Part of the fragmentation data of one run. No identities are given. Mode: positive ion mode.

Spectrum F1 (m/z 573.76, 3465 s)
m/z | Int.
123.117 | 1619
125.133 | 502
137.132 | 1096
151.148 | 800
157.122 | 477
165.164 | 473
175.133 | 838
207.211 | 275
233.174 | 350
243.232 | 376
299.258 | 7539
300.261 | 1891
313.273 | 8184
314.277 | 1992
315.278 | 368
537.487 | 10000
538.491 | 4585
539.494 | 1130

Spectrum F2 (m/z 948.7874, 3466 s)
m/z | Int.
69.071 | 187
71.086 | 1394
81.070 | 279
83.086 | 194
87.045 | 276
89.060 | 387
95.086 | 431
109.102 | 209
113.060 | 330
115.076 | 219
117.091 | 259
123.117 | 156
149.023 | 10000
150.027 | 793
167.034 | 1304
225.043 | 198
299.257 | 423
523.473 | 187

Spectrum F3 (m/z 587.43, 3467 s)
m/z | Int.
123.117 | 1147
125.132 | 281
137.132 | 679
151.148 | 530
157.122 | 406
165.164 | 461
175.133 | 772
221.226 | 325
227.200 | 734
228.204 | 488
257.247 | 357
299.256 | 398
313.273 | 10000
314.277 | 2712
315.280 | 321
551.503 | 7427
552.506 | 3774
553.509 | 1003

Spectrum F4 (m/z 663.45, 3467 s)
m/z | Int.
175.133 | 1344
177.164 | 3369
189.164 | 1560
257.226 | 613
259.242 | 8555
269.226 | 851
361.273 | 8540
383.140 | 770
389.269 | 709
439.202 | 3271
440.206 | 1038
495.210 | 955
495.267 | 10000
496.270 | 3254
551.329 | 3508
552.332 | 1337
607.389 | 626
647.502 | 1562

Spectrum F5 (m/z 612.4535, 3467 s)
m/z | Int.
149.023 | 1089
157.122 | 2308
175.133 | 5215
227.200 | 10000
228.204 | 1199
233.175 | 2166
239.094 | 1298
285.009 | 2725
286.009 | 909
299.061 | 1472
313.273 | 1230
323.257 | 850
325.273 | 1335
327.289 | 2313
328.291 | 650
355.069 | 2108
356.071 | 1041
357.067 | 954

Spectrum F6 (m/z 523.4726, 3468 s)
m/z | Int.
55.055 | 1331
57.034 | 972
57.071 | 8174
59.050 | 4407
67.055 | 3013
69.071 | 5190
71.086 | 8872
81.071 | 7544
83.086 | 4092
85.102 | 4761
87.045 | 860
95.086 | 10000
97.102 | 2795
109.102 | 5098
111.117 | 1727
123.117 | 2170
137.132 | 1245
227.200 | 1449

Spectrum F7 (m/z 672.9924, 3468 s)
m/z | Int.
227.200 | 10000
228.204 | 1641
229.206 | 181
233.174 | 1415
234.178 | 150
284.294 | 206
291.215 | 338
299.061 | 183
299.258 | 191
307.262 | 209
309.226 | 137
313.274 | 239
349.257 | 150
367.269 | 149
537.486 | 416
541.381 | 229
542.385 | 162
621.419 | 155

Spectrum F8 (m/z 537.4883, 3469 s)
m/z | Int.
57.034 | 1599
57.071 | 7207
59.050 | 8276
67.055 | 3008
69.071 | 4651
71.086 | 6099
73.048 | 1401
81.070 | 6680
83.086 | 5225
85.102 | 4102
87.045 | 1547
91.058 | 1211
95.086 | 10000
97.102 | 2583
109.101 | 5864
111.117 | 1396
123.117 | 2610
299.061 | 1443

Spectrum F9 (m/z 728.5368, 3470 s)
m/z | Int.
157.122 | 2734
167.034 | 1393
168.078 | 3308
175.133 | 7300
223.063 | 2476
225.043 | 1808
233.175 | 3254
236.149 | 6880
255.232 | 1312
299.062 | 1338
456.368 | 2439
470.384 | 3774
471.387 | 1794
474.378 | 4678
475.382 | 2258
488.394 | 10000
489.397 | 4661
726.624 | 8169

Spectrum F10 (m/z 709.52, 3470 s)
m/z | Int.
149.023 | 769
157.122 | 2510
159.138 | 505
175.133 | 6304
176.136 | 676
184.073 | 1667
227.200 | 3440
228.204 | 608
233.174 | 2954
234.178 | 414
291.216 | 772
299.258 | 517
460.400 | 1315
472.400 | 10000
473.403 | 2474
523.472 | 657
524.474 | 383
707.621 | 457

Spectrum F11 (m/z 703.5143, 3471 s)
m/z | Int.
149.023 | 3210
157.122 | 3933
168.078 | 5391
175.133 | 10000
184.074 | 1742
227.200 | 4666
233.175 | 4167
285.009 | 1382
297.258 | 1680
299.061 | 1532
311.294 | 1365
312.326 | 2434
355.070 | 1401
357.263 | 1664
563.503 | 2218
621.416 | 1357
679.462 | 1411
701.640 | 1796

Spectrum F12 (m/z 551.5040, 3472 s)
m/z | Int.
55.055 | 1254
57.034 | 1796
57.071 | 5811
59.050 | 10000
67.055 | 2188
69.071 | 4099
71.086 | 4680
81.070 | 5391
83.086 | 4622
85.102 | 2487
87.045 | 1576
95.086 | 7769
97.102 | 2617
109.102 | 5493
115.076 | 934
117.091 | 1537
123.117 | 2023
137.132 | 709

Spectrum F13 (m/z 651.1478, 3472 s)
m/z | Int.
135.117 | 4314
157.122 | 3606
175.133 | 9644
177.164 | 1956
233.175 | 3396
259.242 | 6655
260.245 | 2786
327.077 | 4653
363.288 | 3823
391.283 | 6157
392.286 | 2039
453.219 | 7397
454.219 | 2224
541.380 | 4736
579.359 | 6064
580.362 | 2062
635.424 | 2234
649.517 | 10000

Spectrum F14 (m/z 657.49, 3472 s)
m/z | Int.
149.023 | 274
157.122 | 2007
159.138 | 267
163.148 | 205
173.132 | 213
175.133 | 4543
176.135 | 252
227.201 | 10000
228.204 | 1713
233.174 | 1758
299.258 | 718
307.263 | 245
313.274 | 715
341.305 | 332
413.264 | 199
523.473 | 584
537.486 | 322
543.389 | 338

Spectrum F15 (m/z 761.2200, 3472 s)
m/z | Int.
167.055 | 673
184.073 | 10000
185.077 | 504
225.043 | 901
239.095 | 1010
240.096 | 378
285.008 | 591
299.061 | 3750
300.062 | 1995
301.059 | 1400
344.975 | 760
345.976 | 565
346.973 | 461
355.070 | 518
359.028 | 2026
360.029 | 1318
361.026 | 1185
415.036 | 424

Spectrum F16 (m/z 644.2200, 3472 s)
m/z | Int.
133.086 | 1338
149.024 | 1670
157.122 | 4355
159.138 | 1084
175.133 | 10000
176.136 | 1094
177.164 | 778
227.201 | 934
233.174 | 3989
255.232 | 2158
291.216 | 1191
313.273 | 894
513.346 | 1748
515.365 | 873
569.413 | 2932
570.415 | 2036
571.421 | 803
621.417 | 784

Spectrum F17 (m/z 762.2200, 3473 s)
m/z | Int.
167.055 | 598
184.073 | 10000
185.077 | 581
225.043 | 635
227.200 | 336
239.095 | 706
285.008 | 421
299.061 | 2583
300.062 | 1440
301.059 | 1740
302.059 | 425
344.975 | 511
346.974 | 506
359.028 | 1174
360.029 | 952
361.026 | 1409
362.025 | 389
417.034 | 336

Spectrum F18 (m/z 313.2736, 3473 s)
m/z | Int.
57.034 | 2672
57.071 | 10000
67.055 | 1826
69.071 | 3329
71.086 | 7535
81.071 | 3801
83.086 | 3982
85.102 | 4548
89.060 | 1621
91.055 | 3440
95.086 | 5429
97.102 | 2731
109.102 | 3192
121.065 | 1111
123.117 | 1361
149.023 | 1717
225.042 | 1585
313.274 | 2650

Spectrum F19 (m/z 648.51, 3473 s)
m/z | Int.
135.117 | 5615
149.132 | 1071
157.122 | 1082
163.148 | 903
175.133 | 2336
177.164 | 3501
189.164 | 1477
233.175 | 1098
259.242 | 10000
260.245 | 2471
269.226 | 2444
361.273 | 4436
362.277 | 1227
363.289 | 1904
389.268 | 5127
390.271 | 1646
391.283 | 2751
648.507 | 3467

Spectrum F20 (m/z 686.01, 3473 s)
m/z | Int.
149.023 | 4470
157.122 | 2009
175.133 | 4199
177.164 | 8691
178.167 | 2607
189.163 | 3833
191.180 | 1351
233.174 | 2104
259.242 | 10000
260.245 | 4688
261.258 | 2430
359.027 | 2175
361.274 | 4155
362.277 | 2798
363.288 | 8813
364.292 | 2537
460.400 | 8330
461.404 | 2727

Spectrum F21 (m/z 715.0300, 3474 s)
m/z | Int.
149.023 | 974
157.122 | 1646
159.138 | 403
162.112 | 339
168.078 | 1074
175.133 | 4041
176.136 | 384
227.200 | 6045
228.204 | 409
233.175 | 1918
291.216 | 336
460.399 | 4580
461.403 | 2150
462.406 | 486
474.415 | 10000
475.419 | 5278
476.422 | 1149
712.644 | 5908

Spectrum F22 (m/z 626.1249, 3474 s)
m/z | Int.
149.023 | 1737
157.122 | 1417
159.138 | 302
175.133 | 2634
225.043 | 504
227.200 | 10000
233.175 | 1256
280.263 | 1350
283.263 | 393
291.216 | 304
294.280 | 807
299.061 | 454
457.286 | 320
513.349 | 1129
514.351 | 456
515.364 | 394
569.413 | 999
570.415 | 587

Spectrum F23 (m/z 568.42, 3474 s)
m/z | Int.
123.117 | 1704
125.133 | 393
137.132 | 956
151.148 | 660
165.164 | 563
175.133 | 419
227.200 | 1692
257.247 | 546
266.284 | 367
278.284 | 3306
279.288 | 825
296.294 | 412
299.258 | 522
310.274 | 626
313.273 | 10000
314.277 | 1560
551.503 | 4517
552.507 | 1588

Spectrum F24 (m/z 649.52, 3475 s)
m/z | Int.
135.117 | 5605
149.133 | 940
157.122 | 2098
175.133 | 4822
177.164 | 3525
189.164 | 1096
233.174 | 2039
259.242 | 10000
260.245 | 2200
269.226 | 1681
361.273 | 3735
362.276 | 1158
363.289 | 1896
389.269 | 3704
390.272 | 1609
391.284 | 3398
647.504 | 5322
649.517 | 6548

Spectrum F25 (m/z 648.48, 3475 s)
m/z | Int.
135.117 | 5215
145.050 | 602
149.132 | 1232
157.122 | 1267
163.148 | 729
175.133 | 2238
177.164 | 3376
189.164 | 1428
233.175 | 1085
259.242 | 10000
260.245 | 2135
269.226 | 2052
361.273 | 3594
362.276 | 1036
363.288 | 1951
389.268 | 4724
390.270 | 1327
391.283 | 3845

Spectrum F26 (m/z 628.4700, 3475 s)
m/z | Int.
133.086 | 277
149.023 | 2593
157.122 | 898
167.034 | 381
175.133 | 2205
223.063 | 635
225.043 | 999
227.200 | 10000
228.204 | 1534
233.175 | 903
280.263 | 660
285.009 | 381
294.279 | 289
299.061 | 587
313.273 | 312
355.069 | 417
551.506 | 317
570.413 | 247

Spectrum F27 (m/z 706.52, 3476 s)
m/z | Int.
149.023 | 1641
157.122 | 3230
159.138 | 787
168.078 | 1866
175.133 | 8706
176.136 | 736
184.073 | 10000
199.169 | 716
227.200 | 6401
233.174 | 3398
255.232 | 799
297.257 | 812
307.261 | 703
313.274 | 793
523.476 | 1042
563.503 | 724
565.519 | 1663
566.523 | 893

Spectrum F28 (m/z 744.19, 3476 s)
m/z | Int.
167.055 | 2245
184.073 | 2419
223.063 | 1543
225.043 | 2267
226.043 | 854
239.095 | 2625
240.096 | 876
285.008 | 1394
299.061 | 10000
300.062 | 5278
301.059 | 3899
302.059 | 1037
344.975 | 2314
345.976 | 1477
346.974 | 1093
359.028 | 3303
360.029 | 2837
361.026 | 2246

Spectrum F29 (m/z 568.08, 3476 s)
m/z | Int.
123.117 | 1649
125.132 | 397
137.132 | 918
151.148 | 671
165.164 | 553
175.133 | 863
227.200 | 2324
257.247 | 483
278.284 | 3293
279.288 | 771
296.295 | 443
299.258 | 660
310.274 | 775
313.273 | 10000
314.277 | 1443
535.471 | 471
551.503 | 4580
552.506 | 1296

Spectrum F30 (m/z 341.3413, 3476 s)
m/z | Int.
55.055 | 1432
57.071 | 10000
67.055 | 1151
69.071 | 3481
71.086 | 7969
81.071 | 2327
83.086 | 3442
85.102 | 5283
89.060 | 3020
95.086 | 2974
97.065 | 842
97.102 | 2556
103.076 | 1783
107.086 | 874
109.102 | 1525
111.117 | 1083
121.101 | 910
135.117 | 926

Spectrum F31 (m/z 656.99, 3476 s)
m/z | Int.
149.024 | 885
157.122 | 3853
159.138 | 809
173.117 | 661
175.133 | 10000
176.136 | 1052
227.200 | 9219
228.204 | 1632
233.175 | 4084
234.178 | 770
291.216 | 879
309.226 | 720
313.274 | 596
341.304 | 607
389.251 | 518
447.290 | 768
563.373 | 590
621.418 | 558

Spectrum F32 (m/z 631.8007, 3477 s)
m/z | Int.
133.086 | 883
149.023 | 2769
157.122 | 2903
159.138 | 546
175.133 | 7686
176.136 | 840
223.064 | 652
225.042 | 1233
227.200 | 1953
228.203 | 1086
233.174 | 2487
279.101 | 10000
280.105 | 2220
283.204 | 737
299.062 | 668
313.274 | 1396
335.164 | 3623
336.167 | 978

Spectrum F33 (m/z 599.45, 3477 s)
m/z | Int.
135.117 | 919
149.023 | 2404
157.122 | 4646
175.133 | 10000
176.136 | 1022
227.200 | 1398
233.175 | 3857
255.232 | 2754
278.284 | 1075
292.300 | 910
313.273 | 8574
314.277 | 4487
323.258 | 1125
324.262 | 1040
325.273 | 3127
326.277 | 952
563.502 | 1942
564.505 | 1041

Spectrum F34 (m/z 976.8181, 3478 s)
m/z | Int.
69.071 | 152
71.086 | 1224
81.071 | 249
83.086 | 185
87.045 | 163
89.060 | 264
95.086 | 374
97.102 | 147
109.101 | 258
113.060 | 167
117.091 | 114
123.117 | 137
149.023 | 10000
150.027 | 803
167.034 | 1231
313.273 | 447
314.276 | 108
551.502 | 174

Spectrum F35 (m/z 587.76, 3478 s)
m/z | Int.
123.117 | 896
124.121 | 149
125.133 | 315
137.132 | 578
151.148 | 518
165.164 | 422
175.133 | 325
221.226 | 275
227.200 | 360
228.203 | 271
257.248 | 405
313.273 | 10000
314.277 | 2629
315.279 | 345
551.503 | 7256
552.507 | 3618
553.509 | 823
554.514 | 179

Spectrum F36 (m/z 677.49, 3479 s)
m/z | Int.
149.023 | 1990
157.122 | 3914
173.118 | 654
175.133 | 10000
176.136 | 1013
177.164 | 861
184.073 | 736
227.200 | 764
233.175 | 3982
257.226 | 897
288.289 | 842
291.216 | 784
299.062 | 834
367.268 | 739
505.332 | 944
537.492 | 705
605.374 | 1014
621.417 | 737

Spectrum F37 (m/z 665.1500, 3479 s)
m/z | Int.
149.132 | 867
175.133 | 1486
177.164 | 4731
189.164 | 2140
259.242 | 10000
260.245 | 1416
269.226 | 817
361.273 | 7490
362.277 | 1691
363.289 | 5586
439.203 | 1917
440.206 | 726
495.266 | 4868
496.270 | 2090
551.329 | 1215
555.395 | 854
647.504 | 1067
649.518 | 919

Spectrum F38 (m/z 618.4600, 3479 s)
m/z | Int.
133.086 | 1029
149.023 | 1088
157.122 | 4456
159.138 | 849
175.133 | 10000
176.136 | 819
227.200 | 1488
233.174 | 4341
234.177 | 380
239.106 | 351
279.102 | 409
280.104 | 376
291.215 | 828
309.226 | 706
311.293 | 1259
313.274 | 382
367.266 | 719
505.336 | 378

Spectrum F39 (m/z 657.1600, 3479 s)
m/z | Int.
149.023 | 692
157.122 | 3635
159.138 | 862
173.117 | 567
175.133 | 8257
176.136 | 960
227.200 | 10000
228.204 | 1610
233.174 | 3647
291.216 | 773
299.061 | 640
309.225 | 330
313.273 | 325
389.251 | 561
447.292 | 725
505.332 | 689
563.376 | 668
621.416 | 602

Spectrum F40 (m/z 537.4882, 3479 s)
m/z | Int.
57.034 | 1478
57.071 | 5015
59.050 | 10000
67.055 | 1823
69.071 | 3562
71.086 | 4282
73.048 | 1278
81.071 | 4612
83.086 | 2761
85.102 | 2374
87.045 | 1754
91.058 | 925
95.086 | 6172
97.102 | 1826
109.102 | 3613
117.091 | 1593
123.117 | 1570
299.062 | 1875

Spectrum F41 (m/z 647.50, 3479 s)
m/z | Int.
135.117 | 5884
149.132 | 1129
157.122 | 1252
163.148 | 1010
175.133 | 3235
177.164 | 3171
189.164 | 1354
233.175 | 1292
259.242 | 10000
260.246 | 1742
269.226 | 2366
361.273 | 4526
362.276 | 1556
363.288 | 1682
389.269 | 4597
390.272 | 1260
391.283 | 2981
647.504 | 6538

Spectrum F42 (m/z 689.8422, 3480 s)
m/z | Int.
149.023 | 5278
157.122 | 3726
159.138 | 774
167.034 | 679
168.078 | 1356
175.133 | 10000
176.136 | 811
184.073 | 994
225.043 | 651
227.200 | 3237
233.174 | 4465
251.185 | 673
291.215 | 1115
462.372 | 1782
463.377 | 844
521.316 | 934
551.503 | 1442
687.497 | 1940

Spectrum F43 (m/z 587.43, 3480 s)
m/z | Int.
123.117 | 953
125.133 | 291
137.133 | 643
151.148 | 539
157.123 | 273
165.164 | 453
175.133 | 583
221.226 | 283
227.201 | 526
228.204 | 413
257.248 | 331
299.258 | 237
313.273 | 10000
314.277 | 2515
315.279 | 330
551.503 | 7100
552.506 | 3191
553.510 | 841

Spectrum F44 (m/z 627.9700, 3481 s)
m/z | Int.
133.086 | 284
149.023 | 1641
157.122 | 1005
175.133 | 2157
223.064 | 820
225.043 | 1556
227.022 | 290
227.200 | 10000
228.204 | 1418
233.175 | 797
280.263 | 694
283.263 | 268
285.010 | 389
294.279 | 512
299.060 | 857
355.067 | 304
442.034 | 523
513.349 | 334

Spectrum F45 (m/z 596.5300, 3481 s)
m/z | Int.
135.117 | 1082
149.023 | 1854
157.122 | 993
175.133 | 2158
227.200 | 1108
233.174 | 946
255.231 | 1138
278.284 | 2192
285.009 | 1103
292.300 | 2164
299.062 | 1355
299.258 | 990
313.273 | 10000
314.277 | 2115
323.258 | 2947
325.273 | 1901
561.486 | 1803
563.504 | 1337

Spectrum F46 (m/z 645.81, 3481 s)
m/z | Int.
135.117 | 5093
149.023 | 626
149.133 | 908
157.122 | 1078
163.148 | 455
175.133 | 2947
177.164 | 3933
189.163 | 1624
203.179 | 456
225.042 | 220
227.200 | 731
233.175 | 1013
259.242 | 10000
269.226 | 2208
287.237 | 512
361.273 | 5210
389.268 | 7129
403.281 | 769

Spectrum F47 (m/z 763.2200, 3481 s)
m/z | Int.
167.055 | 1848
184.073 | 10000
225.043 | 1907
239.095 | 2230
240.096 | 1177
241.092 | 1389
287.006 | 1156
299.061 | 6890
300.062 | 5557
301.059 | 6777
302.059 | 2820
344.974 | 1231
345.974 | 1178
346.973 | 2163
359.028 | 2683
360.029 | 2905
361.026 | 4756
362.026 | 2450

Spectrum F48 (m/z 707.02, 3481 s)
m/z | Int.
149.023 | 859
157.122 | 3892
159.138 | 843
168.078 | 994
175.133 | 9609
176.136 | 909
184.073 | 10000
199.169 | 1000
227.200 | 5308
233.174 | 3386
255.232 | 717
291.216 | 637
297.257 | 677
309.227 | 693
357.264 | 671
458.383 | 1000
565.518 | 1620
566.523 | 833

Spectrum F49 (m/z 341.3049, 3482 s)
m/z | Int.
55.055 | 1632
57.034 | 1361
57.071 | 10000
67.055 | 1234
69.071 | 4272
71.086 | 8828
81.071 | 3086
83.086 | 3511
85.102 | 5020
87.045 | 1098
89.060 | 2671
95.086 | 3750
97.065 | 1109
97.102 | 2981
103.076 | 1442
109.102 | 2041
135.117 | 1284
299.061 | 1302

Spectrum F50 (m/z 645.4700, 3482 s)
m/z | Int.
135.117 | 4592
149.023 | 525
149.133 | 1064
157.122 | 1161
159.137 | 226
163.148 | 577
175.133 | 2678
177.164 | 3955
189.164 | 1565
227.199 | 338
233.174 | 1246
259.242 | 10000
269.226 | 2656
287.236 | 754
361.273 | 5811
389.268 | 6938
389.319 | 248
403.284 | 344

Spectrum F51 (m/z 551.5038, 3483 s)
m/z | Int.
55.055 | 1060
57.034 | 1771
57.071 | 4514
59.050 | 10000
67.055 | 1808
69.071 | 3257
71.086 | 3469
81.071 | 4250
83.086 | 3159
85.102 | 2435
87.045 | 1815
95.086 | 5981
97.102 | 1917
99.081 | 971
109.102 | 3823
117.091 | 1250
123.117 | 1442
264.268 | 898

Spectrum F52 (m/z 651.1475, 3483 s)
m/z | Int.
135.117 | 4497
157.122 | 3953
175.133 | 9121
227.201 | 1620
233.174 | 4182
259.241 | 5781
260.245 | 2294
327.077 | 5234
363.289 | 3750
391.284 | 5684
392.288 | 1964
453.218 | 8745
454.222 | 1768
541.381 | 2372
579.359 | 6294
580.363 | 2362
635.424 | 1711
649.518 | 10000

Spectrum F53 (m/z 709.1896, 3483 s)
m/z | Int.
149.021 | 356
157.120 | 1315
159.135 | 328
175.133 | 3271
176.134 | 334
177.164 | 259
184.073 | 714
227.200 | 1825
228.204 | 347
233.174 | 1525
291.216 | 311
299.061 | 241
458.383 | 446
460.399 | 1829
461.403 | 429
472.399 | 10000
473.403 | 2241
707.614 | 497

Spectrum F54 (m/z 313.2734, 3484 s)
m/z | Int.
57.034 | 2711
57.071 | 10000
67.055 | 1763
69.071 | 3369
71.086 | 7551
81.071 | 3670
83.086 | 4144
85.102 | 4702
89.060 | 2397
91.055 | 3673
95.086 | 4925
97.102 | 2352
109.102 | 3045
121.065 | 1385
123.117 | 1293
149.023 | 1302
225.043 | 2914
313.273 | 1818

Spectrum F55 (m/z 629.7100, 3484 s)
m/z | Int.
149.023 | 1895
157.122 | 1438
175.133 | 2915
223.064 | 983
225.043 | 1898
226.044 | 363
227.021 | 387
227.200 | 10000
228.204 | 1594
233.174 | 1205
277.085 | 1022
299.061 | 901
313.273 | 364
333.148 | 2332
334.151 | 462
355.069 | 397
389.211 | 1288
442.033 | 435

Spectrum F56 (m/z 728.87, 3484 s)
m/z | Int.
157.122 | 4031
168.078 | 2311
175.133 | 10000
223.063 | 6265
224.064 | 2805
225.042 | 5532
233.175 | 4702
236.149 | 7007
239.094 | 3042
299.061 | 4788
300.062 | 2472
301.059 | 2246
456.368 | 2786
470.384 | 3953
474.369 | 4575
488.394 | 9683
489.397 | 4739
726.625 | 8853

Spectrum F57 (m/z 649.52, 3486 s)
m/z | Int.
135.117 | 6157
149.132 | 1177
157.122 | 1655
175.133 | 2908
177.164 | 3655
189.164 | 1619
233.174 | 1356
259.242 | 10000
260.245 | 2783
269.226 | 2053
361.273 | 3660
362.275 | 1167
363.289 | 2374
389.268 | 3828
390.272 | 1489
391.284 | 3926
647.504 | 4568
649.518 | 6909

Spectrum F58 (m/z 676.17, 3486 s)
m/z | Int.
149.023 | 2632
157.122 | 4004
159.138 | 783
173.117 | 605
175.133 | 10000
176.136 | 930
177.163 | 505
184.073 | 1141
227.200 | 2294
228.204 | 1094
233.175 | 4448
234.178 | 496
251.185 | 594
291.217 | 692
309.226 | 551
367.267 | 527
439.150 | 630
605.373 | 900

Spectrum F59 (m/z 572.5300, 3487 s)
m/z | Int.
123.117 | 1621
125.133 | 476
137.133 | 1197
149.023 | 728
151.148 | 605
157.122 | 822
175.133 | 1904
227.200 | 1332
233.174 | 620
299.258 | 8564
300.261 | 2184
311.257 | 1217
313.273 | 8911
314.277 | 2330
535.473 | 837
537.487 | 10000
538.491 | 4167
539.494 | 912

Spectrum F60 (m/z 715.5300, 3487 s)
m/z | Int.
149.023 | 425
157.123 | 753
162.112 | 245
168.078 | 312
175.133 | 1665
176.136 | 139
227.200 | 2876
228.203 | 361
233.174 | 922
257.226 | 140
461.398 | 325
474.415 | 7109
475.418 | 10000
476.421 | 2181
477.423 | 325
621.418 | 136
712.645 | 1042
713.648 | 6577

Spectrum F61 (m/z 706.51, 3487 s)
m/z | Int.
149.023 | 1753
157.122 | 3098
168.078 | 1152
175.133 | 7729
184.073 | 10000
227.201 | 4934
233.174 | 2639
255.232 | 764
313.273 | 1010
357.263 | 2277
431.299 | 850
458.381 | 1097
521.319 | 1752
537.524 | 1057
565.517 | 1687
566.530 | 607
577.377 | 1544
578.382 | 1055

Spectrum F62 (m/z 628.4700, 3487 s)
m/z | Int.
133.086 | 302
149.023 | 2050
157.123 | 945
175.133 | 1964
223.064 | 640
225.043 | 1022
227.200 | 10000
228.204 | 1541
233.175 | 710
277.085 | 1382
283.262 | 271
299.061 | 792
333.148 | 2839
355.068 | 393
389.211 | 1454
442.034 | 324
445.275 | 316
571.425 | 268

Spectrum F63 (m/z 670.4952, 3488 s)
m/z | Int.
149.023 | 3040
157.122 | 1615
175.133 | 3994
177.164 | 1714
227.200 | 10000
233.175 | 1755
255.232 | 6001
256.235 | 1146
259.242 | 2345
260.245 | 2018
283.263 | 1796
309.279 | 5298
310.282 | 1162
311.293 | 1343
363.289 | 3491
364.292 | 4214
365.297 | 1113
556.399 | 906

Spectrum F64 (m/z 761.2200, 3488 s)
m/z | Int.
167.055 | 1949
184.073 | 5908
225.043 | 2328
239.095 | 2693
240.095 | 1042
285.008 | 1558
299.061 | 10000
300.062 | 5811
301.059 | 3958
344.975 | 1996
345.976 | 1561
346.974 | 1163
355.070 | 1210
359.028 | 4761
360.028 | 3733
361.026 | 3052
415.036 | 1018
416.037 | 1022

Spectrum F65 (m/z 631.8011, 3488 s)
m/z | Int.
149.023 | 2434
157.122 | 2666
175.133 | 6299
227.143 | 3062
227.200 | 1385
233.175 | 2646
277.086 | 3257
279.101 | 5532
282.197 | 2700
283.205 | 10000
284.209 | 2035
333.148 | 6509
334.152 | 2045
335.163 | 2620
338.260 | 1899
339.266 | 1761
389.210 | 2966
390.214 | 1093

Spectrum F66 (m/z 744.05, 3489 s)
m/z | Int.
167.056 | 2222
221.084 | 701
223.064 | 1431
225.043 | 2427
239.095 | 2450
240.096 | 880
281.050 | 1038
285.008 | 1146
299.061 | 10000
300.062 | 5107
301.059 | 3413
302.060 | 674
344.975 | 2355
345.976 | 1155
346.974 | 1198
359.028 | 3279
360.029 | 2485
361.026 | 1827

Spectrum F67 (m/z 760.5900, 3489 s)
m/z | Int.
167.055 | 1591
184.073 | 4517
221.084 | 845
225.043 | 2175
239.095 | 2532
240.096 | 693
281.050 | 995
285.009 | 1494
299.061 | 10000
300.062 | 3811
301.059 | 2329
344.976 | 2238
345.976 | 994
355.069 | 1331
359.028 | 5479
360.029 | 2505
361.026 | 1995
415.037 | 1274

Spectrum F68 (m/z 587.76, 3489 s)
m/z | Int.
123.117 | 1476
137.133 | 889
151.148 | 590
157.122 | 1521
175.133 | 2991
227.201 | 1930
228.203 | 1810
233.175 | 924
299.258 | 2896
300.262 | 1031
313.274 | 10000
314.277 | 2905
327.289 | 1599
413.265 | 750
550.495 | 851
551.503 | 7168
552.507 | 3760
553.507 | 772

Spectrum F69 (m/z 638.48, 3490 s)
m/z | Int.
133.086 | 972
149.023 | 3757
157.122 | 3826
175.133 | 10000
223.063 | 1741
225.043 | 3235
233.174 | 4204
280.263 | 2286
283.263 | 3083
291.216 | 1147
294.279 | 3188
299.062 | 2273
311.294 | 3264
327.078 | 1768
328.082 | 1379
447.292 | 888
454.222 | 1683
505.336 | 960

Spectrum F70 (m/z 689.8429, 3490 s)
m/z | Int.
149.023 | 4649
157.122 | 4303
159.138 | 977
175.133 | 10000
184.073 | 1019
227.200 | 3222
233.175 | 4571
255.232 | 2634
256.236 | 1564
309.279 | 1530
310.282 | 1600
357.263 | 1276
363.287 | 974
462.373 | 1871
521.319 | 1786
551.503 | 4782
577.381 | 1055
687.497 | 4149

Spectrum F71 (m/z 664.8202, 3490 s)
m/z | Int.
149.132 | 963
175.133 | 916
177.164 | 4463
189.164 | 2062
259.242 | 10000
260.245 | 1527
269.226 | 829
361.273 | 7710
362.277 | 1780
363.289 | 4744
389.268 | 636
439.203 | 1384
495.266 | 3523
496.270 | 1437
551.328 | 961
555.395 | 865
647.503 | 994
649.517 | 814

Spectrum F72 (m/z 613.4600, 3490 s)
m/z | Int.
133.086 | 946
157.122 | 2678
175.133 | 5723
227.143 | 1917
227.200 | 10000
228.204 | 1127
233.174 | 2157
277.086 | 8438
278.089 | 1710
279.101 | 2183
282.197 | 1768
283.205 | 4451
313.273 | 1151
333.148 | 7925
334.151 | 2137
338.259 | 1228
389.210 | 2321
541.368 | 1281

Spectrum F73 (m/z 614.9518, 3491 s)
m/z | Int.
175.133 | 4028
227.143 | 3442
227.200 | 3220
233.175 | 1572
277.086 | 7324
278.089 | 1707
279.101 | 4309
280.105 | 1014
282.198 | 2815
283.205 | 8335
284.208 | 2067
313.274 | 1147
333.148 | 10000
334.151 | 3567
335.163 | 1323
338.260 | 2190
339.266 | 1489
389.211 | 2969

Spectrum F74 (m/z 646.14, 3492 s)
m/z | Int.
135.117 | 5859
136.120 | 303
149.133 | 779
157.122 | 658
163.148 | 500
175.133 | 1002
177.164 | 3296
178.167 | 281
189.164 | 1530
259.242 | 10000
260.245 | 1266
269.226 | 1858
287.236 | 690
361.274 | 4458
362.276 | 903
389.269 | 6030
389.319 | 274
390.272 | 1206

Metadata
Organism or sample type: Theonella swinhoei
MS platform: Q Exactive
Study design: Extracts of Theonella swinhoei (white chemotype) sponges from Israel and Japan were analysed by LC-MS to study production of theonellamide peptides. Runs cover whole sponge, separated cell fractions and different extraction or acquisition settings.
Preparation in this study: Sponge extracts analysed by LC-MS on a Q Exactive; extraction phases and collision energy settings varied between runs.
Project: Theonella swinhoei (white chemotype)
